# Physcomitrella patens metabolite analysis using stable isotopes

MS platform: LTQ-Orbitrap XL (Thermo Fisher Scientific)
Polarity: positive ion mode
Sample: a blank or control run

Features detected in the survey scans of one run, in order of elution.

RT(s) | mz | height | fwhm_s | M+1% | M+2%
1384 | 579.171 | 1.2e5 | 13 | 27 | -
1387 | 158.003 | 1.7e5 | 18 | - | -
1395 | 158.003 | 1.7e5 | 8 | - | -
1397 | 195.088 | 8.4e4 | 565 | - | -
1400 | 158.003 | 1.7e5 | 13 | - | -
1400 | 171.149 | 1.3e5 | 16 | - | -
1405 | 102.091 | 1.0e5 | 23 | - | -
1408 | 171.149 | 1.4e5 | 21 | - | -
1418 | 186.956 | 4.4e5 | 26 | - | -
1418 | 158.961 | 2.8e5 | 33 | - | -
1421 | 158.003 | 1.6e5 | 10 | - | -
1429 | 251.185 | 5.4e4 | 26 | 11 | -
1434 | 199.988 | 1.4e5 | 26 | - | -
1434 | 111.020 | 1.0e5 | 13 | - | -
1434 | 112.018 | 3.8e4 | 13 | - | -
1439 | 171.149 | 1.3e5 | 54 | - | -
1439 | 149.045 | 7.5e4 | 119 | - | -
1454 | 141.959 | 4.1e4 | 125 | - | -
1457 | 182.985 | 8.9e4 | 44 | - | -
1460 | 158.003 | 1.6e5 | 65 | - | -
1460 | 110.020 | 8.6e4 | 26 | - | -
1488 | 158.961 | 1.1e5 | 24 | - | -
1494 | 182.985 | 8.7e4 | 37 | - | -
1494 | 110.020 | 8.6e4 | 24 | - | -
1496 | 102.091 | 1.0e5 | 13 | - | -
1528 | 149.045 | 1.4e5 | 16 | 5 | 6
1528 | 306.999 | 7.3e4 | 34 | 9 | 5
1528 | 302.020 | 4.8e4 | 26 | 11 | 7
1528 | 190.071 | 4.5e4 | 21 | 4 | 7
1528 | 386.015 | 4.1e4 | 16 | 20 | 11
1533 | 313.107 | 1.1e5 | 13 | 19 | -
1533 | 182.985 | 1.0e5 | 39 | - | -
1536 | 141.959 | 4.5e4 | 607 | - | -
1538 | 171.149 | 1.3e5 | 113 | - | -
1546 | 345.060 | 4.9e4 | 13 | - | -
1546 | 466.265 | 3.8e4 | 10 | 22 | -
1549 | 186.956 | 3.5e5 | 31 | - | -
1549 | 158.961 | 2.1e5 | 23 | - | -
1556 | 158.003 | 1.3e5 | 26 | - | -
1556 | 313.107 | 3.9e4 | 13 | 21 | -
1559 | 182.985 | 8.9e4 | 16 | - | -
1564 | 163.133 | 1.5e5 | 11 | 7 | -
1567 | 180.159 | 4.0e4 | 16 | - | -
1572 | 158.003 | 1.3e5 | 16 | - | -
1575 | 102.091 | 1.3e5 | 63 | - | -
1578 | 182.985 | 9.5e4 | 18 | 5 | -
1583 | 158.961 | 1.0e5 | 21 | - | -
1591 | 102.091 | 1.2e5 | 34 | - | -
1606 | 110.020 | 7.8e4 | 20 | - | -
1611 | 151.097 | 4.6e4 | 15 | - | -
1614 | 207.159 | 1.2e6 | 15 | 8 | 1
1614 | 224.186 | 9.1e5 | 15 | 10 | 1
1614 | 252.217 | 2.6e5 | 15 | 13 | -
1614 | 238.201 | 8.1e4 | 15 | 11 | -
1624 | 186.956 | 2.1e5 | 62 | - | -
1626 | 158.003 | 1.3e5 | 41 | - | -
1626 | 171.149 | 1.2e5 | 44 | - | -
1626 | 182.985 | 8.4e4 | 67 | 5 | -
1629 | 232.980 | 7.1e4 | 28 | 5 | -
1631 | 102.091 | 1.3e5 | 21 | - | -
1639 | 186.956 | 3.8e5 | 18 | - | -
1639 | 158.961 | 2.3e5 | 28 | - | -
1650 | 102.091 | 1.1e5 | 13 | - | -
1658 | 110.020 | 7.3e4 | 13 | - | -
1663 | 171.149 | 1.1e5 | 40 | - | -
1673 | 158.003 | 1.3e5 | 37 | - | -
1673 | 110.020 | 8.3e4 | 21 | - | -
1676 | 102.091 | 1.3e5 | 21 | - | -
1681 | 158.003 | 1.1e5 | 21 | - | -
1694 | 477.155 | 4.4e4 | 16 | 25 | -
1702 | 329.102 | 4.4e4 | 13 | 18 | -
1705 | 110.020 | 8.4e4 | 18 | - | -
1710 | 186.956 | 4.8e5 | 13 | 3 | -
1710 | 199.988 | 1.4e5 | 13 | 4 | -
1710 | 227.983 | 1.4e5 | 13 | - | -
1710 | 303.884 | 5.0e4 | 13 | - | -
1710 | 112.018 | 3.7e4 | 13 | - | -
1716 | 171.149 | 1.2e5 | 102 | - | -
1721 | 477.155 | 5.7e4 | 16 | 26 | -
1726 | 102.091 | 1.5e5 | 26 | - | -
1726 | 158.003 | 1.2e5 | 68 | - | -
1744 | 110.020 | 8.8e4 | 58 | - | -
1752 | 102.091 | 1.2e5 | 26 | - | -
1755 | 230.175 | 1.2e5 | 10 | 13 | -
1760 | 186.956 | 4.0e5 | 16 | 3 | -
1760 | 158.961 | 2.4e5 | 16 | 3 | -
1760 | 199.988 | 1.1e5 | 16 | - | -
1762 | 223.064 | 9.2e4 | 134 | - | -
1778 | 158.961 | 1.1e5 | 26 | - | -
1781 | 102.091 | 1.5e5 | 24 | - | -
1794 | 102.091 | 1.5e5 | 18 | - | -
1794 | 158.003 | 1.0e5 | 16 | - | -
1794 | 110.020 | 7.9e4 | 26 | - | -
1804 | 110.020 | 7.3e4 | 10 | - | -
1807 | 158.961 | 2.3e5 | 10 | 2 | -
1809 | 186.956 | 4.0e5 | 18 | 3 | 1
1809 | 199.988 | 1.1e5 | 33 | 4 | 3
1809 | 111.020 | 8.2e4 | 33 | - | -
1812 | 158.961 | 2.0e5 | 15 | 2 | -
1812 | 102.092 | 1.2e5 | 21 | - | -
1814 | 223.064 | 1.3e5 | 39 | - | -
1820 | 158.003 | 1.0e5 | 23 | - | -
1820 | 110.020 | 7.8e4 | 13 | - | -
1825 | 102.091 | 1.5e5 | 44 | - | -
1851 | 171.149 | 9.8e4 | 11 | - | -
1851 | 110.020 | 6.9e4 | 11 | - | -
1859 | 102.091 | 1.6e5 | 23 | - | -
1861 | 182.985 | 9.5e4 | 484 | 3 | -
1869 | 186.956 | 1.7e5 | 13 | - | -
1892 | 244.191 | 8.8e5 | 12 | 14 | 1
1892 | 226.180 | 1.6e5 | 12 | 13 | -
1892 | 289.249 | 1.1e5 | 12 | 14 | -
1895 | 158.961 | 8.7e4 | 15 | 3 | -
1902 | 102.091 | 1.5e5 | 15 | - | -
1902 | 171.149 | 9.8e4 | 28 | - | -
1902 | 110.020 | 6.9e4 | 20 | - | -
1926 | 158.961 | 1.1e5 | 13 | - | -
1934 | 186.956 | 1.9e5 | 68 | - | -
1949 | 110.020 | 6.9e4 | 231 | - | -
1952 | 232.191 | 3.7e4 | 13 | - | -
1954 | 171.149 | 9.8e4 | 47 | - | -
1967 | 186.956 | 1.6e5 | 41 | - | -
1978 | 171.149 | 9.8e4 | 164 | - | -
1980 | 343.296 | 1.3e5 | 13 | 21 | -
1988 | 102.091 | 1.8e5 | 29 | - | -
2001 | 191.164 | 4.5e4 | 18 | 10 | -
2024 | 102.091 | 2.0e5 | 47 | - | -
2055 | 237.185 | 4.1e4 | 16 | 16 | -
2073 | 186.956 | 1.6e5 | 21 | - | -
2076 | 102.091 | 1.9e5 | 13 | - | -
2089 | 205.143 | 1.6e5 | 16 | 9 | -
2089 | 222.170 | 5.3e4 | 16 | 12 | -
2091 | 223.064 | 3.3e5 | 202 | - | -
2107 | 102.091 | 1.7e5 | 8 | - | -
2117 | 102.091 | 1.8e5 | 20 | - | -
2117 | 186.956 | 1.3e5 | 23 | - | -
2127 | 224.063 | 6.5e4 | 191 | - | -
2130 | 228.195 | 6.7e5 | 22 | 14 | 1
2130 | 186.956 | 1.5e5 | 32 | - | -
2130 | 273.253 | 1.2e5 | 25 | 16 | -
2130 | 259.238 | 4.7e4 | 20 | 12 | -
2142 | 223.063 | 1.2e6 | 19 | 6 | 10
2142 | 224.063 | 1.7e5 | 17 | 2 | 5
2142 | 102.091 | 1.7e5 | 19 | - | -
2151 | 102.091 | 1.7e5 | 10 | - | -
2162 | 110.020 | 6.1e4 | 319 | - | -
2193 | 102.091 | 1.9e5 | 63 | - | -
2205 | 294.264 | 3.6e5 | 24 | 17 | 1
2207 | 249.206 | 2.9e6 | 24 | 14 | 1
2207 | 266.233 | 1.2e6 | 24 | 14 | 1
2207 | 280.248 | 2.2e5 | 21 | 15 | -
2207 | 271.188 | 1.0e5 | 21 | 12 | -
2207 | 173.154 | 9.1e4 | 21 | 9 | -
2214 | 102.091 | 2.0e5 | 77 | - | -
2214 | 158.154 | 6.6e4 | 19 | 6 | -
2226 | 767.502 | 2.1e6 | 12 | 44 | 10
2226 | 812.560 | 9.2e4 | 12 | 43 | 9
2226 | 798.545 | 5.6e4 | 12 | 35 | -
2228 | 784.529 | 9.0e4 | 12 | 39 | 8
2228 | 549.080 | 6.5e4 | 12 | 14 | 17
2228 | 789.484 | 4.5e4 | 12 | 37 | -
2228 | 411.214 | 4.4e4 | 12 | 32 | -
2233 | 223.064 | 8.8e4 | 47 | - | -
2244 | 371.327 | 3.6e4 | 14 | 19 | -
2258 | 453.369 | 7.3e4 | 11 | 23 | -
2274 | 330.337 | 6.1e4 | 13 | 22 | -
2298 | 186.956 | 1.0e5 | 130 | 4 | -
2326 | 102.091 | 1.7e5 | 28 | - | -
2331 | 471.246 | 8.5e4 | 291 | - | -
2349 | 102.091 | 1.5e5 | 29 | - | -
2368 | 357.246 | 6.0e4 | 44 | 16 | -
2368 | 393.286 | 5.9e4 | 18 | 23 | -
2380 | 102.091 | 1.5e5 | 26 | - | -
2383 | 102.091 | 1.8e5 | 54 | - | -
2410 | 404.319 | 8.6e4 | 345 | 23 | -
2410 | 359.261 | 6.9e4 | 366 | - | -
2413 | 288.253 | 7.2e4 | 16 | 16 | -
2429 | 343.266 | 1.9e5 | 176 | 20 | 3
2432 | 864.555 | 7.4e4 | 16 | 50 | 12
2445 | 102.091 | 1.4e5 | 24 | - | -
2447 | 129.127 | 8.1e4 | 10 | 5 | -
2450 | 217.180 | 1.0e5 | 16 | 11 | -
2450 | 199.169 | 5.3e4 | 16 | 9 | -
2453 | 358.368 | 1.7e5 | 13 | 23 | -
2458 | 102.091 | 1.6e5 | 31 | - | -
2468 | 376.288 | 5.4e4 | 432 | - | -
2471 | 390.303 | 7.2e4 | 309 | - | -
2494 | 326.378 | 3.6e4 | 16 | 17 | -
2500 | 102.091 | 1.4e5 | 24 | - | -
2508 | 217.180 | 1.4e5 | 16 | 10 | -
2508 | 199.169 | 1.0e5 | 16 | 11 | -
2508 | 111.117 | 4.2e4 | 16 | - | -
2519 | 102.091 | 1.4e5 | 22 | - | -
2532 | 223.064 | 4.1e5 | 19 | 6 | 9
2532 | 297.082 | 3.5e5 | 19 | 21 | 13
2532 | 315.093 | 1.6e5 | 19 | 21 | 12
2532 | 224.063 | 5.9e4 | 19 | - | -
2541 | 605.142 | 4.4e4 | 14 | 17 | 20
2543 | 341.251 | 1.5e5 | 408 | 20 | -
2543 | 102.091 | 1.3e5 | 14 | - | -
